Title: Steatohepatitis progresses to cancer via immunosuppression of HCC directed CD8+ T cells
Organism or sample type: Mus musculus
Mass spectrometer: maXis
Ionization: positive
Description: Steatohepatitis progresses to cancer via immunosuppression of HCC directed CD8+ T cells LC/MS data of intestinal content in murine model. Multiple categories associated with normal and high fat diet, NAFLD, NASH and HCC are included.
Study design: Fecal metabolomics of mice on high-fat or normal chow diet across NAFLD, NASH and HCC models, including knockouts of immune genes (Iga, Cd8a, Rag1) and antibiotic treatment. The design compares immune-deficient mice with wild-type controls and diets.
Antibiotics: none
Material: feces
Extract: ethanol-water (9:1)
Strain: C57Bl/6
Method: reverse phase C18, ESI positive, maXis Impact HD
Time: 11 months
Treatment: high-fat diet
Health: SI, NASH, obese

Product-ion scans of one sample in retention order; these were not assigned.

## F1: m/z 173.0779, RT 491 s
173.0789 100
95.0880 14
134.0127 13
131.9318 11
149.9389 11
131.9998 9
97.9914 9
113.9380 8

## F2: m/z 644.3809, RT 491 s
644.3773 100
341.3020 63
608.3510 23
626.3651 20
342.3087 15
188.0912 15
152.0724 12
560.3408 10
294.0705 8
276.0545 8
641.2771 8
206.0969 7
176.0453 6
221.9915 6
379.1383 6
117.0532 6
542.3517 6
140.0702 5
502.3088 5
524.2704 5
104.1095 5
121.0978 5

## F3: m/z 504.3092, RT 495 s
504.3091 100
341.3083 70
461.2544 18
342.3098 14
164.0087 12
120.9690 12
195.0013 12
267.2697 11
435.0849 9
324.1625 9
451.2707 9
181.1014 9
369.3886 9
481.6516 9
463.9012 8
502.1439 8
286.2809 7
229.1107 7
146.0001 7
245.0064 7
266.9775 7
344.1006 7

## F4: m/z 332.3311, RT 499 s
332.3290 100
240.2679 31
330.2509 23
223.0467 10
168.0957 9
226.2579 9
240.0965 8
81.0728 7
330.3326 7
239.2410 6
283.9538 6
85.0128 6
301.1543 6
91.0560 6
118.9208 6
324.9171 6
313.3326 5
95.0835 5
130.9970 5
149.0073 5
161.1297 5
205.1987 5

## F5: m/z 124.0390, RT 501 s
124.0398 100
84.9588 5

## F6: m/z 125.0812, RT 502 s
84.0430 100

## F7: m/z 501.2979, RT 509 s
461.2660 100
341.3025 34
462.2662 17
499.3438 10
479.7937 8
439.6693 8
342.3005 8
470.7628 8
267.2660 8
363.2884 6
399.2534 6
364.9714 6
381.0475 6
203.1850 6
442.3460 6
184.0796 6
381.2901 6
483.3728 6
368.6630 6
291.1724 5
479.7628 5
104.1047 5

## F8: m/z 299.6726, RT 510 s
299.6740 100
184.0742 34
198.9724 23
136.9293 21
291.1708 17
270.1454 16
282.3533 12
291.1116 12
228.9799 12
291.3182 12
270.0315 11
281.9313 11
290.1615 11
189.0316 11
291.2414 10
104.1083 10
186.1322 10
279.1400 9
290.8545 9
135.1149 8
280.1520 8
294.1245 8

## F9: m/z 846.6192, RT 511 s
546.3528 100
487.2801 32
547.3560 28
104.1078 9
488.2831 8
548.3588 5
341.3035 4
146.9814 2
489.2855 2
342.3076 2
807.9946 1
86.0982 1

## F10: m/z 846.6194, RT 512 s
546.3528 100
487.2794 36
547.3561 29
104.1082 8
488.2832 8
341.3041 5
548.3572 5
146.9821 3
489.2898 2
342.3090 1
808.0032 1
443.2535 1

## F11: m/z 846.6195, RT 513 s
546.3530 100
487.2795 33
547.3566 30
104.1081 8
488.2844 6
548.3578 5
341.3045 3
146.9814 3
808.0038 2
489.2851 2

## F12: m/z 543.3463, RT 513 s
487.2791 100
104.1080 38
543.3430 32
488.2836 19
341.3071 16
146.9815 11
506.3608 6
86.0968 4
124.9984 3
513.8010 3
541.3306 3
443.2509 3
136.9357 3
495.2397 3
198.9664 2
524.3690 2
216.9776 2
477.2310 2
304.9590 2
484.7728 2
534.2552 2
525.3781 2

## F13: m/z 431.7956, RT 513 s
431.7955 100
339.2196 43
184.0733 35
357.2299 20
291.1679 19
366.3011 18
104.1081 15
299.6765 11
166.0569 9
340.2225 8
321.2045 8
375.2397 8
367.3094 7
132.1073 7
228.9790 7
180.9571 7
410.7577 7
270.0500 6
357.2583 6
341.2387 6
410.8417 5
210.9670 5

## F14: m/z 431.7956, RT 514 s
431.7964 100
184.0727 20
299.6735 16
339.2175 10
166.0550 10
359.2469 8
291.1728 8
240.1025 7
158.0376 6
357.2376 6
118.9227 4
104.1073 4
203.0217 4
180.9642 4
112.9912 4
185.0776 4
355.1855 4
366.3055 4
300.1740 3
228.9740 3
106.0523 3
167.0443 3

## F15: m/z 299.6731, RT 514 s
299.6737 100
184.0717 47
136.9278 35
118.9193 32
279.1550 29
269.8965 28
228.9775 23
257.2477 21
162.9492 21
139.1490 19
190.9642 19
290.8014 19
282.2953 18
263.2348 16
277.1178 16
210.9665 15
268.2703 15
258.1317 14
247.2373 14
296.1197 14
107.0843 13
158.0409 13

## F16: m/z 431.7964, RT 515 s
431.7950 100
339.2183 17
184.0701 9
429.3181 9
166.0475 6
430.2950 5
321.2089 5
300.1745 5
341.2373 5
357.2281 5
415.2507 5
130.0873 4
116.9899 4
180.9562 4
429.7686 4
162.9438 4
423.8075 4
278.1364 4
290.9065 4
364.2550 4
301.1544 4
359.2342 4

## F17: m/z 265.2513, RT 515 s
265.2475 100
220.0247 15
131.0633 13
95.0860 12
247.1838 10
125.0943 10
247.8267 10
239.2010 10
181.1637 9
177.1651 9
150.1346 8
241.0887 8
259.1158 7

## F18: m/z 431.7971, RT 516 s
431.7952 100
184.0731 33
299.6725 29
357.2267 15
339.2224 13
429.3135 12
135.1163 10
291.1715 10
306.6730 10
414.2452 10
300.1725 9
167.0447 8
184.0335 8
104.0821 8
311.1799 8
340.2297 8
343.2090 8
321.3036 8
161.1318 7
185.0771 7
282.8611 7
85.1058 7

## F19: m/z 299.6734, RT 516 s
299.6741 100
184.0732 67
180.9570 58
291.1648 50
136.9309 50
257.2489 48
282.1660 35
154.9419 29
281.1629 25
192.9713 24
245.0355 24
281.9143 23
279.2194 21
290.8491 21
84.9612 20
192.9550 20
216.9961 19
200.1703 16
203.1773 15
240.1045 15
282.2173 15
104.1092 15

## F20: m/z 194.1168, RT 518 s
194.1151 100
135.0413 15
148.0858 11
106.0733 7
170.9366 7
130.9998 6

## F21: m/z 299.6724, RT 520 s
136.9309 100
273.0672 84
299.6734 81
135.1193 77
139.0286 72
154.9434 72
216.9736 65
112.9884 63
180.9614 63
287.1471 61
291.1682 61
172.9508 58
259.0873 58
296.0585 56
277.0912 51
81.0677 49
185.1358 49
196.9352 47
225.0715 44
217.2004 42
184.0698 40
258.0381 35

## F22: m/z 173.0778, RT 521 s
173.0762 100
154.1412 15
150.0663 12
113.0358 11
130.0079 9
109.0964 8
133.9283 7

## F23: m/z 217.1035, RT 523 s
217.1039 100
167.0251 14
149.0177 11
206.1213 10
138.9815 7
196.0559 7
211.0144 5
194.9798 4
195.0111 4
87.0926 3

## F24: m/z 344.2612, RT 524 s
344.2603 100
283.2670 16
240.2668 13
327.2320 11
298.2663 7
321.2135 7
304.6829 7
309.1486 7
342.3271 7
297.9014 6
95.0881 6
110.1035 6
294.9494 6
238.2534 6
328.2128 6
280.6914 6
305.1531 6
97.1014 5
304.1632 5
109.0411 5
212.0663 5
214.0495 5

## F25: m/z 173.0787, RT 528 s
173.0776 100
131.9327 32
154.9415 10
149.9408 9
150.0158 9
149.8950 5

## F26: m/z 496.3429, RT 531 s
496.3387 100
355.3222 38
356.3226 25
184.0735 22
494.3528 16
155.0095 14
478.3291 11
351.2486 10
493.3463 10
403.1930 10
322.6852 9
353.2543 9
85.0310 8
278.3152 8
254.0888 8
103.0530 8
292.8453 8
215.1020 7
223.0500 7
114.1012 7
493.7569 6
141.1634 6

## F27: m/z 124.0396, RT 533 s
124.0391 100
84.9594 10

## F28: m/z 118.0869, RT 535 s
118.0869 100
98.0188 16
83.0511 8

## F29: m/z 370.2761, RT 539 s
370.2776 100
368.3488 19
319.0304 7
87.0279 7
319.2599 7
349.2151 7
328.7158 6
368.2697 6
220.0977 6
245.1561 6
81.0714 6
128.9753 6
328.7899 6
366.8229 6
346.0169 5
351.1649 5
95.0914 5
123.1149 5
353.2514 5
201.1308 5
302.0073 5
349.7590 5

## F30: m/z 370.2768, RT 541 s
370.2783 100
87.0273 13
266.2914 13
193.9635 13
307.2537 12
136.0835 11
123.1191 10
227.1190 10
358.2494 9
331.8045 9
120.0114 8
168.1373 8
329.9916 8
113.0433 8
122.0883 7
169.0228 7
191.1460 7
232.9954 7
340.2257 7
351.1613 7
88.0389 7
285.1069 7

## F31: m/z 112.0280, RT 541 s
97.0119 100
106.0148 81
88.0055 74
89.0041 71
112.0276 64
98.0089 52
110.0175 48
97.9923 38

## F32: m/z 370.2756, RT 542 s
370.2746 100
266.2807 14
324.2623 13
137.1306 9
275.0951 9
241.1808 9
169.0717 8
186.0716 8
247.9942 8
353.2510 8
215.1816 8
263.2318 8
176.0464 8
294.9417 8
325.2708 8
216.1896 7
235.0678 7
368.0622 7
349.1509 7
97.0998 7
83.0902 6
294.1491 6

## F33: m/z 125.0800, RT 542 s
102.9710 100

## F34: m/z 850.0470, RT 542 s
808.0011 100
850.0420 31
809.0021 14
675.9591 7
810.4702 7
451.9565 6
543.9526 6
710.4278 6
753.5356 6
587.2515 6
826.7174 6
377.2356 5
758.9785 5
821.7616 5
425.1350 5
353.1072 5
164.9281 5
675.9976 5
846.5259 5
322.1402 4
340.9360 4
496.7731 4

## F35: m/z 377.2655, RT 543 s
377.2643 100
375.2607 17
173.1331 7
151.1440 6
319.0464 6
133.1113 6
161.0257 6
269.2245 6
329.7231 6
81.0588 6
287.2367 6
338.2074 6
109.1133 5
191.1751 5
173.0809 5
245.2143 5
332.2148 5
89.0612 5
311.1224 5
356.6990 5
359.1409 5
170.9853 4

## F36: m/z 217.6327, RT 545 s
197.1192 100
149.0121 97
206.1241 95
167.0227 78
131.0044 76
81.0708 37
123.1191 27
79.0549 25
112.9910 25
195.0253 22
110.0839 17
206.0622 17
207.1175 17
111.0777 15
198.1254 15
95.0836 14
215.1308 14
137.1313 13
148.8119 13
118.9979 13
96.0893 12
83.0876 11

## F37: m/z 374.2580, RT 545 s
374.2583 100
337.2029 19
263.2377 12
149.0136 11
206.1213 10
131.0040 10
167.0225 9
123.1180 7
338.2125 6
319.1919 6
243.1442 5
81.0707 5
109.1049 4
291.3512 4
112.0278 4
109.0569 4
337.2755 4
207.1720 4
245.2168 3
223.0485 3
355.2271 3
332.8064 3

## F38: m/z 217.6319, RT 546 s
206.1235 100
167.0209 77
131.0034 58
197.1214 48
149.0122 42
81.0726 26
123.1178 15
135.0338 15
172.8518 13
191.1077 12
203.1277 11
100.8988 11
215.1299 11
185.0329 10
133.1024 10
107.0878 9
108.9401 9
206.8522 9
121.1001 9
203.1731 9
111.1143 8
132.0044 7

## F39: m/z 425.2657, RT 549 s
425.2635 100
423.3120 27
248.1417 21
375.2577 20
190.0423 16
131.0006 16
113.0902 12
208.0495 11
223.1982 11
234.1168 11
85.0307 10
423.2112 10
355.2143 9
376.7566 9
159.1194 9
209.1083 9
276.1245 9
423.1696 9
267.2812 8
401.2375 8
291.9496 8
365.2367 8

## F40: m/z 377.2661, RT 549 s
377.2636 100
374.7630 13
269.2272 7
338.2260 5
375.2333 4
135.0824 4
357.1416 4
135.1178 4
191.1797 4
171.1142 3
85.0649 3
153.0027 3
280.1100 3
361.2955 3
375.2610 3
248.1392 3
279.1967 3
95.0820 3
175.0179 3
231.0682 3
355.2514 3
190.1702 2

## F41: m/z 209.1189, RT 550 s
209.1206 100
149.0135 50
117.9910 14
167.0222 12
150.0588 12
181.1057 12
97.0651 11
150.1048 10
83.0880 10
100.9939 9
149.0542 9
187.0282 9
152.0369 9
93.0717 8
167.0805 7
168.0754 7
203.1758 7

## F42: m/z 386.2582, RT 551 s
386.2571 100
209.1192 11
343.1832 10
129.0692 9
345.1896 9
355.2221 9
91.0482 8
122.0279 8
200.1106 8
206.1287 8
178.1632 7
167.0407 6
181.1050 6
198.0074 6
264.2375 6
338.1982 6
361.2057 6
383.7493 6
131.0030 6
208.9916 6
209.0784 6
319.1858 6

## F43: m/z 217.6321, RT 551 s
197.1181 100
206.1243 95
167.0215 38
131.0018 38
149.0114 25
95.0870 12
215.1317 7
81.0689 7
79.0543 6
208.1246 6
206.2235 5
109.1052 5
148.9922 5
193.1587 5
197.8091 4
113.9964 4
172.1322 4
181.1487 4
82.9789 3
139.1053 3
168.0235 3
175.0262 3

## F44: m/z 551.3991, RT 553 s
374.2566 100
374.7560 39
337.2052 21
375.2642 14
551.3960 13
197.1192 9
206.1243 8
319.1944 7
375.7700 6
393.2199 6
376.2558 5
243.1448 4
337.2744 4
149.0144 3
207.1320 3
548.2837 3
355.2112 3
549.4149 3
132.0055 2
175.1456 2
338.2067 2
263.2345 2

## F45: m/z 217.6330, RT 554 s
206.1237 100
197.1192 76
149.0112 66
81.0720 37
130.9998 23
95.0868 12
167.0215 12
185.0362 9
127.1174 7
149.1326 7
158.9631 7
207.0699 6
215.1302 6
105.0465 6
197.0854 6
107.0837 6
151.0116 5
176.1531 5
83.0869 5
91.0558 5
176.9781 5
119.0889 4

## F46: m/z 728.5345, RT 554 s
377.2656 100
374.2562 22
378.2677 18
551.8961 13
374.7619 10
337.2039 8
551.4028 7
552.3964 3
243.1460 2
131.0034 2
375.2637 2
377.1738 2
393.2332 2
149.0093 2
379.2789 2
319.1939 2
375.7707 2
552.8990 2
252.1548 1
356.2189 1
552.3500 1
206.1232 1

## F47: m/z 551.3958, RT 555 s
374.2579 100
374.7588 29
337.2021 20
243.1428 16
206.1242 13
197.1203 12
149.0092 10
131.0020 8
375.2544 6
184.0719 6
375.7611 5
395.2701 4
337.2759 4
264.2343 4
377.6632 4
549.3550 4
181.1101 4
272.1112 4
147.1143 4
157.1087 4
355.1406 4
159.1151 3

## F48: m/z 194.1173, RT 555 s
194.1160 100
135.0437 33
135.0248 12

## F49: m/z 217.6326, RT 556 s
206.1237 100
197.1218 89
149.0128 45
131.0030 42
167.0219 22
98.9752 15
81.0715 10
95.0837 9
90.9759 8
167.9928 7
206.0965 7
150.0123 6
168.0237 6
215.1310 6
165.0874 5
81.0458 5
110.1058 5
135.1198 5
97.0669 5
140.9989 5
85.0680 4
92.0591 4

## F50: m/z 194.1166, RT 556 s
194.1158 100
135.0431 44
136.0469 10
167.0704 9
176.0767 9
189.0265 9
134.0946 8
122.0696 7
134.9738 7
138.0809 5

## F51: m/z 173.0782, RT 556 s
173.0766 100
153.9590 15
150.0167 11
137.0257 10
158.9541 10
167.9538 9

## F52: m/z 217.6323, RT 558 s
197.1199 100
206.1246 75
149.0141 39
131.0025 29
95.0889 13
81.0699 12
93.0711 11
121.1063 10
150.0166 10
98.9756 9
208.1130 8
192.1153 8
133.1029 7
133.9314 6
151.1499 6
123.0002 5
197.1579 5
96.0897 5
119.0844 5
167.0245 4
215.1335 4
123.1159 4

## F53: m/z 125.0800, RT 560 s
84.9607 100
108.0416 64
98.0187 59
97.0762 57
102.9731 34

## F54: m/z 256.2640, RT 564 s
256.2615 100
187.0230 11
243.1375 11
125.8735 10
131.0051 10
219.0649 8
118.9836 8
233.0338 8
240.0895 6
167.1414 6
231.2499 5

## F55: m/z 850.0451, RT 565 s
808.0026 100
850.0568 16
809.0144 15
86.0956 8
696.0330 8
807.9241 8
676.9890 7
498.2441 7
369.3419 7
207.0531 6
817.0684 6
129.1047 5
246.9157 5
197.0806 5
199.1785 5
415.8866 5
655.9712 5
808.9603 5
175.9921 5
170.9968 5
226.9104 5
439.1887 5

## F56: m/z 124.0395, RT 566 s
124.0403 100
113.9644 6

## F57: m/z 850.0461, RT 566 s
807.9984 100
850.0365 24
675.9913 23
808.9995 19
348.1224 13
811.6960 9
245.9351 8
563.9366 7
565.9403 7
542.0535 7
348.9767 7
265.2567 7
337.2050 6
504.2907 6
658.7891 6
679.2655 6
175.9938 6
385.2752 6
655.9807 6
707.3480 6
848.5113 6
223.0129 6

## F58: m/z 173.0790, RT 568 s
173.0765 100
155.9565 13
154.1218 11
143.0672 10
89.9074 8

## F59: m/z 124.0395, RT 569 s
124.0408 100
124.0872 51
123.0924 16
123.0563 5

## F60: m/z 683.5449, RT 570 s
353.2649 100
354.2704 19
350.2575 17
515.3978 13
515.8956 9
231.1426 8
350.7607 8
355.2695 2
331.2143 2
516.3887 2
295.1923 2
352.7594 2
341.2284 1
232.1436 1
149.0117 1
130.9990 1
352.2593 1
223.0494 1
353.1870 1
339.2878 1

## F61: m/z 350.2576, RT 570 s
350.2589 100
112.0288 75
331.2191 51
223.0478 44
231.1410 40
313.2087 32
131.0026 23
149.0127 22
85.1027 14
227.2042 11
109.0992 10
275.2816 10
295.1972 8
331.2903 8
313.2800 8
153.0013 7
168.8953 7
332.2242 7
187.1577 6
195.1725 6
220.9414 6
83.0900 6

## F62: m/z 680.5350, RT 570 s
353.2649 100
515.3963 19
354.2688 15
350.2604 14
515.9009 10
350.7595 6
231.1425 6
353.2202 4
516.3999 2
331.2211 2
112.0320 2
223.0460 2
405.2513 1
355.2744 1
347.2328 1
313.1963 1

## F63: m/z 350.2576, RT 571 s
350.2593 100
112.0291 60
149.0137 34
331.2165 32
231.1434 31
121.0350 24
223.0471 23
313.2770 15
111.9836 13
314.2067 12
328.2628 11
167.0197 11
331.2860 10
93.0202 8
168.0241 8
223.0134 8
261.1506 7
189.0027 7
296.1793 6
295.1800 6
314.2695 5
295.2827 5
